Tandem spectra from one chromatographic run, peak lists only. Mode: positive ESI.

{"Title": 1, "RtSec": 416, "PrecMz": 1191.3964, "mz": [184.072,786.598,787.600,788.602,808.578,809.584,810.598,811.600,1191.386], "I": [73,1000,207,25,51,49,497,81,76]}

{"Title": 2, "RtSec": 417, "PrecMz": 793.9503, "mz": [184.072,651.533,652.536,653.539,760.584,782.583,783.576,784.580,786.594,787.607], "I": [432,69,1000,92,84,45,33,81,124,64]}

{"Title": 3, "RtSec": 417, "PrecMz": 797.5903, "mz": [184.073,185.075,608.567,749.507,786.595,787.601,788.603,789.605,790.606,795.061], "I": [1000,102,45,60,463,105,99,86,51,41]}

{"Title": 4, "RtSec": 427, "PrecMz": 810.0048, "mz": [125.000,184.073,185.076,626.514,750.497,786.593,787.602,788.595,791.636,807.966], "I": [29,1000,44,24,33,25,64,36,41,32]}

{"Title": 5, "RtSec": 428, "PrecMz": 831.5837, "mz": [184.072,506.353,528.345,629.555,689.448,744.623,773.611,791.492,812.604,831.588], "I": [81,63,113,33,38,30,58,31,26,1000]}

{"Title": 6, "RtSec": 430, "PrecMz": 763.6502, "mz": [124.999,184.073,185.076,761.145], "I": [42,1000,314,113]}

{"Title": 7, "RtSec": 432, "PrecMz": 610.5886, "mz": [59.062,311.261,312.259,313.274,503.452,534.517,552.539,575.491,608.620,610.586], "I": [164,24,48,16,20,28,21,320,34,1000]}

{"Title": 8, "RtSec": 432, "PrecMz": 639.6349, "mz": [88.113,264.269,336.189,510.298,516.519,534.531,566.330,622.313,622.403,639.638], "I": [591,69,161,198,50,304,209,1000,164,709]}

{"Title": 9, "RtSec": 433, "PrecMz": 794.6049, "mz": [184.073,526.328,653.547,792.045,794.600], "I": [174,6,105,5,1000]}

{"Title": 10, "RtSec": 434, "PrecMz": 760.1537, "mz": [125.000,184.074,185.077,741.624], "I": [32,1000,48,22]}

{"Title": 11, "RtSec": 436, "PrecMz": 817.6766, "mz": [184.074,465.344,758.597,759.573,759.633,761.588,761.616,788.096,799.666,817.666], "I": [169,22,23,25,114,24,15,15,19,1000]}

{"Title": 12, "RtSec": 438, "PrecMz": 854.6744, "mz": [184.073,794.612,796.618,854.669], "I": [112,32,1000,244]}

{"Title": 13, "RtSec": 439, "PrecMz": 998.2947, "mz": [281.053,341.017,355.070,371.101,429.089,445.117,503.106,963.247,963.286,998.282], "I": [39,51,168,184,146,116,97,92,38,1000]}

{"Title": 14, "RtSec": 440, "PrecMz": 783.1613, "mz": [184.075,185.076,337.273,390.302,600.568,641.545,642.560,760.600,762.597,763.591], "I": [1000,58,90,54,38,101,122,93,161,88]}

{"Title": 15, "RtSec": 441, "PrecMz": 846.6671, "mz": [184.074,788.613], "I": [228,1000]}

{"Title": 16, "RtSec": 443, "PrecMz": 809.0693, "mz": [184.074,625.573,748.570,749.561,750.570,784.568,785.641,788.611,789.608,789.634], "I": [1000,465,121,867,133,104,95,517,172,87]}

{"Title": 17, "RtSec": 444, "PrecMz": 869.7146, "mz": [184.074,782.580,809.631,810.581,811.602,811.667,813.626], "I": [172,30,25,22,102,1000,24]}

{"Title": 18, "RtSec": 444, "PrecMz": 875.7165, "mz": [184.073,788.612], "I": [109,1000]}

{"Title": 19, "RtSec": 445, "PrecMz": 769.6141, "mz": [184.073,262.253,610.590,628.540,628.597,726.510,751.610,769.605], "I": [58,23,168,53,559,12,74,1000]}

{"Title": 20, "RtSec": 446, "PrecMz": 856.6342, "mz": [184.073,791.557,796.639,798.630,856.639], "I": [110,5,38,158,1000]}

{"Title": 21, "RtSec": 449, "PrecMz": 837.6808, "mz": [184.072,185.077,632.556,654.555,777.536,778.542,779.643,814.619,834.965,837.677], "I": [217,8,14,33,8,83,6,9,7,1000]}

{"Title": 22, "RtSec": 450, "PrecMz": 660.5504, "mz": [121.104,313.275,315.287,337.274,339.290,345.284,363.292,625.513,643.532,660.549], "I": [42,54,36,279,46,38,257,482,536,1000]}

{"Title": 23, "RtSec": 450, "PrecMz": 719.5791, "mz": [184.073,578.521,578.574,719.575], "I": [177,112,112,1000]}

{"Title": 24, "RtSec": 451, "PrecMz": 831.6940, "mz": [124.999,184.073,773.646,813.684,829.023,831.691], "I": [7,211,161,10,9,1000]}

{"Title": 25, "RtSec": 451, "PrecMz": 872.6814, "mz": [184.073,814.626], "I": [139,1000]}

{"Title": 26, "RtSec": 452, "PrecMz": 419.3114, "mz": [71.089,149.024,162.946,257.006,262.257,264.272,316.981,402.343,410.311,419.311], "I": [87,272,87,83,42,42,46,221,203,1000]}

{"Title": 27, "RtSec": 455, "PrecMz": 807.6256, "mz": [184.074,185.077,624.567,624.611,666.586,747.611,748.561,748.612,749.623,807.631], "I": [150,24,96,23,27,18,177,63,297,1000]}

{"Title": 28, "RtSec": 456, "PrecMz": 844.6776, "mz": [184.073,661.559,664.612,664.639,682.635,784.574,785.542,786.598,826.674], "I": [125,42,40,23,125,55,204,1000,30]}

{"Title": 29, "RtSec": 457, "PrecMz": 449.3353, "mz": [59.063,162.944,410.302,417.723,417.967,419.313,419.816,449.335], "I": [278,121,275,78,58,426,59,1000]}

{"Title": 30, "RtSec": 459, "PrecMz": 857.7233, "mz": [184.073,799.669], "I": [174,1000]}

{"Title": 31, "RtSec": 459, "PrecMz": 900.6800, "mz": [184.073,799.664,813.678,813.830,838.625,842.654,870.604,897.773,900.679], "I": [121,16,126,5,11,24,12,7,1000]}

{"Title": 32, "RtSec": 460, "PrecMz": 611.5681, "mz": [313.272,314.276,337.271,338.276,575.503,576.504,594.513], "I": [108,108,64,88,24,1000,37]}

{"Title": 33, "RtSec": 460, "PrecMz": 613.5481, "mz": [264.259,313.269,315.277,315.286,316.282,356.065,358.074,576.496,578.509,613.554], "I": [96,70,96,88,70,74,93,95,1000,236]}

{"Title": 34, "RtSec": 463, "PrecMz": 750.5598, "mz": [88.113,184.073,185.077,186.082,750.557], "I": [122,38,9,16,1000]}

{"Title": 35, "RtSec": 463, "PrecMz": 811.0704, "mz": [184.073,185.074,626.582,627.585,652.602,750.584,751.579,786.596,787.672], "I": [240,23,138,571,37,108,1000,30,70]}

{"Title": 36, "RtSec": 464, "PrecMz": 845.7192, "mz": [184.073,769.652,787.665,845.714], "I": [174,25,1000,205]}

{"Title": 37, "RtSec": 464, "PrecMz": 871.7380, "mz": [184.073,813.680,871.730], "I": [135,1000,144]}

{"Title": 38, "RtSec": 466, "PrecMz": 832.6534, "mz": [184.073,517.849,612.602,630.617,652.628,670.625,774.636,792.561,803.119,832.658], "I": [43,11,47,41,13,14,205,20,52,1000]}

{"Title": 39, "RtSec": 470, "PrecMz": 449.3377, "mz": [59.063,418.839,419.326,449.332], "I": [764,102,26,1000]}

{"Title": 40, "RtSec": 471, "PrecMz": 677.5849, "mz": [59.063,380.282,550.634,579.525,617.154,617.180,677.590], "I": [407,120,144,296,76,471,1000]}

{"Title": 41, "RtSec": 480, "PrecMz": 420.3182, "mz": [162.945,184.072,264.274,325.045,367.344,385.347,411.316,420.320], "I": [60,63,101,28,329,61,158,1000]}

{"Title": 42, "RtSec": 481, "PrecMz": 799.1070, "mz": [149.024,184.073,264.270,280.180,391.284,392.282,549.508,551.542,618.609,780.662], "I": [275,752,174,328,1000,371,167,167,326,597]}

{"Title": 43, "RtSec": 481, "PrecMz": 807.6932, "mz": [184.073,360.263,600.595,624.571,624.617,624.646,666.578,748.465,748.616,807.686], "I": [25,11,10,19,46,10,12,16,166,1000]}

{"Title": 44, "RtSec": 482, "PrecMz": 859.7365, "mz": [184.072,801.681,859.727], "I": [153,1000,250]}

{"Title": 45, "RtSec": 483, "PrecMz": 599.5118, "mz": [59.063,564.484], "I": [1000,492]}

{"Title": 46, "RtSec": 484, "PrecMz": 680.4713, "mz": [59.064,439.198,495.264,551.326,607.387,663.453,680.478], "I": [64,82,161,189,242,1000,125]}

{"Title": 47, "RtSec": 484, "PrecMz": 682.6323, "mz": [88.075,88.114,495.267,552.323,553.331,609.394,664.492,664.613,665.460,682.628], "I": [57,295,51,107,54,112,59,127,838,1000]}

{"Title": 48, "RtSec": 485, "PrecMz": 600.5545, "mz": [59.063,299.260,313.277,327.291,341.299,383.313,439.369,565.515,583.512,600.555], "I": [45,108,264,444,61,39,41,806,111,1000]}

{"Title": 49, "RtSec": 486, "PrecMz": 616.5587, "mz": [313.275,557.162,579.522,581.531,616.561], "I": [9,16,32,103,1000]}

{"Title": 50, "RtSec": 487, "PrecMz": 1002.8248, "mz": [149.023,167.034,261.148,279.158,339.288,391.283,408.305,577.519,612.555,1002.824], "I": [151,74,58,92,52,1000,40,975,479,216]}

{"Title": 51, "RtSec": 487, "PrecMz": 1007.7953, "mz": [413.264,617.508], "I": [586,1000]}

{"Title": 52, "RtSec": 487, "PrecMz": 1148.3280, "mz": [355.061,357.069,371.101,429.089,445.115,520.145,553.462,617.512,1113.278,1148.314], "I": [43,43,102,94,44,54,89,460,97,1000]}

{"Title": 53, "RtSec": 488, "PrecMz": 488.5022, "mz": [89.058,107.071,275.263,289.274,289.298,303.287,428.346,453.353,471.470,488.500], "I": [170,477,170,495,204,179,283,182,260,1000]}

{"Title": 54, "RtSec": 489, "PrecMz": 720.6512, "mz": [100.111,184.072,313.146,319.195,321.210,369.355,579.532,660.494,685.583,720.643], "I": [199,134,149,83,187,169,647,527,93,1000]}

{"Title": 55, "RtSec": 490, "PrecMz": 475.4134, "mz": [107.049,149.061,163.111,167.072,205.123,253.295,363.169,419.351,446.327,475.414], "I": [580,1000,356,406,85,68,113,963,91,602]}

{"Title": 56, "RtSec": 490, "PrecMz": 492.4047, "mz": [102.129,107.051,149.058,163.112,167.071,251.039,307.110,419.348,475.292,475.412], "I": [794,349,601,146,373,132,175,1000,227,988]}

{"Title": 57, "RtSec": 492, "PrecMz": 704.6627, "mz": [59.058,59.065,184.075,184.083,369.339,447.101,628.596], "I": [25,128,1000,602,446,70,166]}

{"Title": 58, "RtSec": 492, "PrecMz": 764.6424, "mz": [184.071,282.281,385.281,467.359,467.376,491.368,575.505,579.531,603.525,704.532], "I": [470,101,138,217,105,605,708,1000,99,107]}

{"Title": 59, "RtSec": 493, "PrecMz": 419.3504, "mz": [57.071,107.050,107.072,121.063,149.023,149.061,167.068,253.289], "I": [85,1000,58,123,239,528,271,134]}

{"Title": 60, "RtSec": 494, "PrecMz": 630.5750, "mz": [100.113,266.280,412.343,521.554,630.569], "I": [133,7,18,30,1000]}

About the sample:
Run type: pooled QC
Method: reversed phase LC-QTOF
Dataset: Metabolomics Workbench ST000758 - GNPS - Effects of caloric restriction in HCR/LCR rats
